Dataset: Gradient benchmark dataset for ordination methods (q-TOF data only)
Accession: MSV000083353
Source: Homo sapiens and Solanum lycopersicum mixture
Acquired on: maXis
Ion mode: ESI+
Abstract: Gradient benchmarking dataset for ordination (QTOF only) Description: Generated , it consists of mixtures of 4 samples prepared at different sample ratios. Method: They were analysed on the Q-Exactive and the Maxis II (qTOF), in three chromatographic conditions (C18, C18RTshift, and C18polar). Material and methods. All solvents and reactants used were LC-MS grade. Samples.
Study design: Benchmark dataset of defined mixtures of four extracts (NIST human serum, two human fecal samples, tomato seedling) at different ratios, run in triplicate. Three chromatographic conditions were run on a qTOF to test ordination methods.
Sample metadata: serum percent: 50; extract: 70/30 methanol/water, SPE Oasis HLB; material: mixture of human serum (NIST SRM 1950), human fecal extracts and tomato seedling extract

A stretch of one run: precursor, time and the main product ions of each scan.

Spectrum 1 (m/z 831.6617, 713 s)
- 447.307/999
- 448.310/273
- 407.312/186
- 449.312/53
- 408.315/42
- 387.285/33
- 443.275/22

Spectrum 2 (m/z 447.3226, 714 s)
- 387.284/999
- 149.097/906
- 121.100/302
- 95.086/269
- 109.103/266
- 149.134/247
- 388.287/225
- 165.090/215
- 91.055/173
- 133.103/173
- 135.119/168
- 152.033/155
- 136.038/152
- 444.276/140
- 193.194/138
- 150.098/112
- 287.274/107
- 93.070/99
- 96.090/99
- 177.162/98
- 119.085/95
- 167.075/91
- 327.272/89
- 191.176/85
- 161.129/83
- 181.057/82
- 384.260/78
- 81.073/76
- 205.202/75
- 217.138/73
- 79.043/71
- 117.069/70
- 445.291/70
- 180.036/69
- 137.045/62
- 146.060/62

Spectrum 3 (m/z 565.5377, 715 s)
- 265.253/999
- 247.242/605
- 135.118/390
- 149.133/323
- 121.102/250
- 163.149/196
- 109.101/188
- 266.257/176
- 177.164/175
- 95.086/151
- 139.112/150
- 153.128/138
- 191.180/126
- 167.144/122
- 181.159/117
- 97.102/112
- 529.496/109
- 248.246/109
- 195.174/97
- 107.086/94
- 111.117/90
- 123.118/88
- 125.096/88
- 209.191/71
- 151.149/68
- 165.164/64
- 205.196/64
- 97.066/63
- 111.081/63
- 137.133/53
- 283.264/53
- 93.071/50
- 136.120/40
- 150.136/37
- 140.115/36
- 122.106/35

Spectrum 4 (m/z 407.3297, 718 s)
- 136.040/999
- 339.218/513
- 108.045/215
- 357.233/194
- 109.103/168
- 405.302/132
- 321.208/126
- 220.098/125
- 121.102/123
- 110.059/108
- 340.217/104
- 175.146/96
- 95.086/92
- 388.286/88
- 154.051/78
- 163.149/76
- 135.121/71
- 360.316/68
- 389.276/67
- 93.073/63
- 201.149/61
- 149.135/60
- 191.197/60
- 137.045/56
- 358.243/56
- 243.035/55
- 131.089/54
- 107.087/53
- 237.023/51
- 223.094/50
- 239.003/47
- 239.049/46
- 107.070/45
- 120.042/44
- 167.043/43
- 205.198/43

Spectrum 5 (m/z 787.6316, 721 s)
- 405.297/999
- 184.073/294
- 406.301/267
- 407.312/56
- 401.302/35
- 185.077/30
- 406.255/30
- 405.236/27
- 403.284/24
- 402.308/22

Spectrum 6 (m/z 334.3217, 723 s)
- 154.125/999
- 109.103/557
- 261.220/509
- 95.084/440
- 131.087/419
- 93.070/374
- 107.083/353
- 111.043/332
- 135.114/327
- 145.099/327
- 151.113/272
- 168.140/272
- 236.881/270
- 91.056/265
- 182.158/263
- 123.120/249
- 95.051/246
- 224.198/237
- 98.061/232
- 180.135/227
- 194.154/225
- 79.057/220
- 279.251/220
- 210.222/216
- 316.299/206
- 152.112/201
- 142.127/185
- 177.142/182

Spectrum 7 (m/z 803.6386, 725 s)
- 405.297/999
- 421.290/519
- 406.303/395
- 184.075/380
- 423.295/133
- 422.295/124
- 361.272/66
- 278.251/58
- 313.268/58
- 283.990/56
- 285.251/46
- 405.227/37
- 423.200/33
- 419.296/32
- 424.343/32
- 407.315/32
- 521.185/31
- 688.495/30
- 403.284/30
- 301.243/29
- 185.076/28
- 421.131/27
- 455.136/27
- 362.264/27
- 801.438/27
- 319.200/26
- 285.005/25
- 423.237/25
- 572.639/24
- 418.332/24
- 296.262/23
- 365.235/23
- 357.868/23
- 424.299/22

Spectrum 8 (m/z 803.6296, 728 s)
- 405.297/999
- 421.292/897
- 422.295/227
- 406.301/207
- 184.074/59
- 361.270/43
- 423.299/37
- 407.303/28

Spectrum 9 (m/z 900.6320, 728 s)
- 508.308/999
- 355.264/959
- 309.256/624
- 864.576/574
- 509.308/475
- 357.280/471
- 337.254/467
- 492.309/438
- 865.581/391
- 339.267/266
- 356.266/262
- 711.534/212
- 493.316/170
- 338.251/144
- 405.304/140
- 340.272/123
- 526.308/122
- 245.153/108
- 136.038/93
- 490.297/90
- 221.149/90
- 521.306/77
- 161.131/72
- 866.591/72
- 712.531/70
- 527.320/68
- 247.162/68
- 339.232/64
- 355.204/60
- 149.133/57
- 310.268/57
- 325.001/57
- 883.594/54
- 510.320/53
- 882.605/52
- 107.082/50

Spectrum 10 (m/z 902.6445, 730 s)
- 492.309/999
- 493.316/345
- 339.269/167
- 357.279/138
- 494.314/78
- 321.259/70
- 508.303/61
- 340.273/60
- 355.260/59
- 405.296/45
- 236.094/40
- 202.167/38
- 243.210/36
- 864.578/30
- 330.172/30
- 849.574/27
- 865.577/26
- 490.294/25
- 867.582/24
- 309.259/23
- 543.190/23
- 886.605/21
- 358.274/20
- 175.150/20
- 493.258/20
- 509.309/20
- 848.614/20

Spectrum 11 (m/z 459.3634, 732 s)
- 165.092/999
- 205.123/179
- 166.094/156
- 203.105/105
- 414.351/86
- 149.098/74
- 137.097/66
- 231.138/64
- 413.345/63
- 191.104/61
- 164.084/61
- 245.159/52
- 95.090/43
- 177.092/39
- 233.155/39
- 217.119/34
- 201.127/32
- 189.129/31
- 204.110/31
- 189.090/29
- 219.145/29
- 441.338/29
- 135.081/28
- 179.106/27
- 442.335/26
- 206.127/26
- 443.351/24
- 123.116/24
- 163.114/23
- 213.125/22
- 209.081/22
- 190.129/22
- 209.190/22
- 203.146/21
- 225.039/21
- 150.107/20

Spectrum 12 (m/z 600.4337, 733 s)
- 221.154/999
- 165.090/258
- 203.145/191
- 222.159/166
- 340.241/152
- 247.168/147
- 207.140/135
- 234.161/129
- 287.203/126
- 145.104/123
- 299.203/123
- 427.293/111
- 313.213/110
- 163.116/101
- 177.129/97
- 325.218/91
- 157.105/91
- 159.120/89
- 352.239/89
- 143.086/87
- 190.140/86
- 353.242/83
- 147.082/81
- 286.194/80
- 197.136/80
- 204.148/79
- 181.120/77
- 119.087/75
- 151.076/74
- 173.132/74
- 185.133/73
- 135.080/66
- 365.245/65
- 300.207/63
- 327.237/62
- 146.107/60

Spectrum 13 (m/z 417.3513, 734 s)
- 273.224/999
- 161.134/858
- 255.210/624
- 274.229/228
- 151.078/219
- 162.139/170
- 145.101/156
- 147.119/152
- 152.034/120
- 159.115/86
- 121.102/78
- 173.130/73
- 275.232/73
- 110.061/72
- 161.096/70
- 136.039/67
- 256.209/67
- 152.078/66
- 201.167/64
- 273.183/62
- 133.104/61
- 163.113/59
- 162.057/55
- 191.112/55
- 185.130/54
- 165.125/53
- 213.164/51
- 177.166/50
- 187.147/47
- 177.087/46

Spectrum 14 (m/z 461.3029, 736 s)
- 165.092/999
- 166.094/104
- 205.125/102
- 164.084/53
- 191.107/41
- 177.091/37
- 401.261/34
- 137.097/33
- 135.118/32
- 149.101/31
- 119.087/31
- 175.116/26
- 231.138/26
- 203.108/26
- 107.088/26
- 402.263/23
- 163.112/21
- 149.131/21
- 179.109/21

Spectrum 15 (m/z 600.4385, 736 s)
- 221.154/999
- 165.092/619
- 203.144/313
- 340.241/194
- 222.158/174
- 181.122/147
- 247.171/146
- 163.111/143
- 299.201/142
- 352.238/139
- 325.216/133
- 145.102/130
- 197.134/125
- 440.296/122
- 341.242/121
- 274.195/108
- 313.217/107
- 207.139/104
- 137.097/94
- 159.117/94
- 427.283/92
- 286.194/85
- 365.243/84
- 187.150/84
- 161.134/83
- 185.132/83
- 211.150/83
- 133.104/81
- 157.102/81
- 175.112/80
- 234.161/78
- 119.088/77
- 147.079/75
- 287.198/72
- 183.117/71
- 171.116/70

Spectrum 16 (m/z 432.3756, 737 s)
- 151.076/999
- 414.349/461
- 150.070/246
- 191.108/239
- 415.353/143
- 152.082/124
- 164.081/69
- 123.082/45
- 177.094/44
- 205.124/37
- 192.109/36
- 163.074/30
- 122.075/28
- 175.078/27
- 416.357/26
- 189.097/22
- 184.072/21

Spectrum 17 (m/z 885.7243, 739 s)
- 454.341/999
- 455.343/322
- 456.345/53
- 305.284/26

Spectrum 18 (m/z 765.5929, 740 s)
- 357.279/999
- 355.263/639
- 358.280/226
- 356.267/143
- 309.259/136
- 337.252/110
- 729.547/103
- 373.274/98
- 184.073/68
- 730.548/57
- 215.179/56
- 339.269/54
- 245.154/48
- 243.211/45
- 374.281/43
- 221.151/42
- 321.257/34
- 247.169/31
- 261.186/30
- 338.258/29
- 201.167/28
- 310.265/26
- 163.147/23
- 319.244/21
- 121.103/21
- 181.125/21

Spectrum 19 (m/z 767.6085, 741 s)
- 357.278/999
- 355.264/387
- 358.281/293
- 309.258/124
- 356.266/110
- 337.252/105
- 729.544/86
- 373.272/82
- 184.075/71
- 339.268/60
- 215.181/50
- 247.171/48
- 730.539/44
- 261.186/42
- 245.155/41
- 221.155/38
- 149.134/35
- 195.142/30
- 310.261/29
- 201.163/28
- 243.212/25
- 374.273/24
- 135.118/24
- 163.151/22
- 359.279/21
- 175.149/21
- 229.162/21
- 161.132/20

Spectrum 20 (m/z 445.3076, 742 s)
- 165.092/999
- 385.273/500
- 123.116/296
- 177.088/249
- 109.100/227
- 131.084/208
- 137.094/201
- 122.101/199
- 173.143/177
- 167.990/173
- 123.042/166
- 217.883/166

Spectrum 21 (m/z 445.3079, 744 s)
- 385.270/999
- 165.089/438
- 303.267/199
- 147.116/141
- 285.252/136
- 151.942/132
- 133.102/104
- 386.276/101
- 145.097/89
- 177.130/87
- 107.087/84
- 175.116/80
- 119.089/79
- 197.136/73
- 175.070/70
- 191.179/70
- 163.110/68
- 205.126/67
- 149.095/66
- 304.282/66
- 187.149/66

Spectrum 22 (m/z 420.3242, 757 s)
- 136.040/999
- 108.044/184
- 154.052/172
- 402.302/129
- 137.044/115
- 110.059/91
- 138.055/65
- 95.089/57
- 220.097/41
- 267.268/36
- 376.318/35
- 109.099/31
- 188.997/30
- 139.068/30
- 234.118/29
- 185.013/27
- 206.079/27
- 123.121/24
- 192.063/24
- 212.902/24
- 403.290/24
- 142.066/23
- 155.053/23

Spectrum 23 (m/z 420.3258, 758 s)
- 136.040/999
- 402.300/133
- 108.044/132
- 110.061/93
- 154.049/93
- 137.044/92
- 376.320/79
- 403.302/50
- 276.162/34
- 220.099/33
- 138.055/32
- 164.034/31
- 109.103/26
- 95.085/26
- 262.149/23
- 234.112/21
- 248.126/20

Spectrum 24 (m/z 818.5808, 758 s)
- 299.258/999
- 422.322/300
- 658.480/254
- 262.255/240
- 280.264/206
- 184.074/163
- 300.261/160
- 640.478/158
- 659.479/150
- 420.313/122
- 360.225/105
- 401.344/66
- 404.313/64
- 641.479/61
- 419.315/56
- 95.087/51
- 405.321/51
- 434.272/50
- 421.319/46
- 435.259/45
- 137.129/41
- 660.505/41
- 416.267/39
- 263.260/37
- 415.293/37
- 423.339/37
- 361.227/35
- 281.269/34
- 161.104/32
- 370.213/32
- 138.129/31
- 122.085/30
- 415.329/30
- 225.227/30
- 253.151/30
- 140.145/29

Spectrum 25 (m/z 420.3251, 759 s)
- 136.040/999
- 402.300/137
- 154.051/127
- 108.045/126
- 110.061/70
- 137.043/70
- 403.302/37
- 164.035/37
- 376.316/35
- 138.056/33
- 267.269/29
- 234.112/26
- 95.086/25
- 109.101/22
- 206.082/21
- 220.096/20

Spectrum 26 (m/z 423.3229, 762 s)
- 136.041/999
- 421.308/300
- 108.044/280
- 420.311/245
- 402.301/174
- 137.042/127
- 154.053/117
- 138.058/112
- 206.080/89
- 403.303/88
- 110.060/70
- 109.044/63
- 248.126/63
- 111.118/59
- 121.104/57
- 377.326/57
- 95.084/53
- 164.022/52
- 234.115/49
- 220.099/49
- 332.226/47
- 123.120/47
- 147.116/39
- 155.052/37
- 110.102/36
- 363.280/35
- 405.314/34
- 376.317/34
- 212.035/33
- 360.244/33

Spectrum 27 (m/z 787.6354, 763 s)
- 405.296/999
- 184.075/392
- 406.300/257
- 407.304/44
- 313.272/42
- 185.078/32
- 125.023/30
- 524.505/24

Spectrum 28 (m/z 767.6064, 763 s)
- 357.278/999
- 184.075/680
- 358.280/168
- 339.270/147
- 405.302/142
- 359.284/96
- 275.205/90
- 147.116/87
- 135.121/60
- 235.167/52
- 186.076/47
- 185.076/44
- 229.197/41
- 196.143/39
- 107.090/39
- 149.133/37
- 243.219/36
- 340.287/35
- 223.168/34
- 95.049/34
- 175.146/34
- 239.136/34
- 383.184/33
- 375.294/32

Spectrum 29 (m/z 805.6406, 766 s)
- 184.075/999
- 423.309/623
- 405.293/410
- 424.309/171
- 301.157/121
- 406.299/103
- 180.105/91
- 148.009/73
- 486.266/54
- 283.999/53
- 321.132/45
- 201.087/43
- 105.068/42
- 86.100/40
- 146.983/39
- 244.126/38
- 185.077/38
- 125.021/36

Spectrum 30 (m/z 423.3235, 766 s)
- 108.047/999
- 363.281/909
- 194.991/589
- 193.082/538
- 155.035/531
- 191.106/531
- 98.989/525

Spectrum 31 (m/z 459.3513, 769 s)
- 224.094/999
- 144.082/358
- 237.103/256
- 225.101/246
- 223.089/71
- 222.081/60
- 259.058/44
- 209.085/43
- 238.109/43
- 431.335/42
- 375.242/41
- 131.002/36
- 177.125/35
- 372.179/35

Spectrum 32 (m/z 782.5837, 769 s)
- 184.074/999
- 464.282/288
- 465.286/118
- 524.505/47
- 229.160/34
- 339.263/33
- 126.019/27
- 721.472/25
- 466.272/23
- 146.984/21

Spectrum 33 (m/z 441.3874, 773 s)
- 287.237/999
- 189.162/792
- 233.192/489
- 261.220/470
- 121.099/438
- 119.087/430
- 163.121/414
- 303.235/375
- 235.168/364
- 123.119/351
- 149.131/351
- 135.082/348
- 405.350/332
- 171.119/327
- 205.195/319
- 173.133/295
- 288.251/274
- 109.068/263
- 149.093/263
- 177.127/255
- 423.344/244
- 147.115/242
- 159.117/234
- 201.159/234
- 229.200/228
- 299.236/223
- 376.346/220
- 158.112/210
- 224.143/207

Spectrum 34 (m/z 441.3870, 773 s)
- 287.238/999
- 235.171/987
- 121.101/618
- 177.167/601
- 149.096/528
- 137.137/496
- 189.162/457
- 285.225/409
- 107.089/404
- 175.148/367
- 423.365/365
- 95.088/363
- 123.119/347
- 215.181/319
- 135.083/304
- 147.119/294
- 109.102/286
- 119.086/271
- 137.097/271
- 233.187/270
- 288.248/258
- 191.177/255
- 229.201/252
- 243.209/252
- 135.119/233
- 217.167/228
- 424.363/228
- 123.077/220
- 133.103/217
- 187.148/206
- 269.223/206
- 217.199/199
- 173.134/194
- 247.211/187
- 163.112/179
- 213.163/176

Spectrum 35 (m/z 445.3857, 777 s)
- 165.092/999
- 428.366/271
- 205.126/197
- 164.087/157
- 177.092/146
- 166.100/145
- 149.100/116
- 442.372/102
- 231.138/94
- 189.095/85
- 203.110/77
- 429.361/70
- 443.376/67
- 189.127/61
- 151.077/53
- 201.124/52
- 95.083/50
- 137.099/48
- 204.113/45
- 427.357/45
- 136.123/44
- 217.126/44
- 288.239/39
- 175.106/36
- 177.127/35
- 135.113/34
- 97.103/34
- 174.136/34
- 178.109/34
- 191.100/34
- 224.052/34

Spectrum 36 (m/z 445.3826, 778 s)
- 165.092/999
- 428.363/275
- 164.084/234
- 205.123/229
- 166.095/113
- 177.093/102
- 429.368/85
- 191.107/81
- 149.095/59
- 136.090/57
- 203.107/56
- 231.138/47
- 137.097/41
- 203.144/34
- 163.113/32
- 219.137/31
- 233.154/31
- 175.109/30
- 427.357/30
- 217.127/27
- 179.108/23
- 192.111/23
- 206.126/22
- 204.115/21
- 190.099/21

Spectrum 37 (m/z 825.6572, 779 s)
- 397.312/999
- 398.314/317
- 357.279/175
- 358.277/67
- 399.314/51
- 184.069/50
- 753.593/47
- 468.360/42
- 255.211/37
- 289.210/37
- 161.140/32
- 235.167/32
- 263.202/31
- 184.052/30
- 395.299/29
- 231.212/28
- 215.177/27
- 241.191/26
- 253.200/25
- 416.331/25
- 415.317/24
- 254.254/23
- 305.979/23
- 201.171/23
- 247.168/23
- 397.215/22
- 413.295/22
- 307.993/21
- 454.300/21

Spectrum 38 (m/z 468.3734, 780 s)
- 186.068/999
- 305.283/893
- 109.097/505
- 250.077/409

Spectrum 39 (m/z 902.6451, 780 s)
- 492.311/999
- 493.314/312
- 339.267/132
- 357.280/77
- 494.318/57
- 510.326/47
- 321.258/42
- 340.272/41
- 848.580/34
- 866.592/34
- 358.278/30
- 849.581/29
- 885.615/24
- 884.607/22

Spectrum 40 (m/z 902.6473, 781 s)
- 492.310/999
- 493.313/314
- 339.268/145
- 357.279/91
- 321.259/56
- 494.316/55
- 510.321/41
- 340.272/40
- 884.605/33
- 866.598/27
- 848.586/25
- 236.093/25
- 849.583/24
- 358.284/22
- 215.180/20
